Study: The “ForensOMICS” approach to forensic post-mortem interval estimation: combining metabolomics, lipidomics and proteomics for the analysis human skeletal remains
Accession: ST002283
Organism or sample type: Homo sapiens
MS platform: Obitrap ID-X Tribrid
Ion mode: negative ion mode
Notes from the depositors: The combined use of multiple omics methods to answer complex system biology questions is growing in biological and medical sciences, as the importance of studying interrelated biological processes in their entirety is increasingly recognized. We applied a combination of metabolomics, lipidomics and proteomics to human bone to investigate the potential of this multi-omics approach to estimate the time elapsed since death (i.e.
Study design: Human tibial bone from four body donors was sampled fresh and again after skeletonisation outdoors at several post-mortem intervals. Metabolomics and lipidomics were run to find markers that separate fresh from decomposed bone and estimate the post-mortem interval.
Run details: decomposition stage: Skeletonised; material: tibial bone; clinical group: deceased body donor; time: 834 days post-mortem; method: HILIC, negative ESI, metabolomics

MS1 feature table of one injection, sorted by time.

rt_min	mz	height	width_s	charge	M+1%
3.79	1054.625	3.6e4	5	-	-
3.79	532.316	3.3e4	5	-	-
3.79	1175.627	3.0e4	4	1	74
3.79	578.267	2.8e4	5	-	-
3.80	535.471	7.9e4	7	1	40
3.80	495.440	6.8e4	9	1	45
3.80	791.511	5.4e4	6	1	39
3.80	799.518	4.2e4	6	-	-
3.80	461.398	3.9e4	9	1	29
3.81	837.501	1.3e5	6	-	-
3.81	443.289	6.7e4	7	1	34
3.81	575.466	4.7e4	6	-	-
3.82	734.504	8.1e4	6	-	-
3.82	519.407	2.9e4	6	-	-
3.84	505.330	6.5e4	5	1	38
3.84	715.495	4.6e4	8	-	-
3.85	697.499	8.5e4	6	-	-
3.85	761.540	7.4e4	19	-	-
3.85	838.504	5.3e4	7	-	-
3.85	495.336	5.0e4	6	-	-
3.85	540.276	3.2e4	7	-	-
3.86	649.488	1.1e5	8	1	34
3.86	483.300	3.9e4	6	1	49
3.86	875.516	3.1e4	17	1	81
3.86	721.509	3.1e4	8	-	-
3.86	409.366	2.8e4	7	-	-
3.87	605.439	3.5e4	7	-	-
3.88	411.382	8.8e4	8	-	-
3.88	663.502	5.0e4	7	-	-
3.88	559.289	3.5e4	5	-	-
3.90	528.240	4.7e4	6	-	-
3.90	444.237	4.1e4	6	-	-
3.90	529.243	2.7e4	7	-	-
3.91	461.300	1.4e5	6	1	30
3.91	1073.605	1.4e5	7	1	71
3.91	748.520	1.2e5	5	-	-
3.91	558.287	1.1e5	5	-	-
3.91	1083.633	1.0e5	6	1	60
3.91	382.273	6.6e4	5	1	30
3.91	576.342	5.9e4	8	1	54
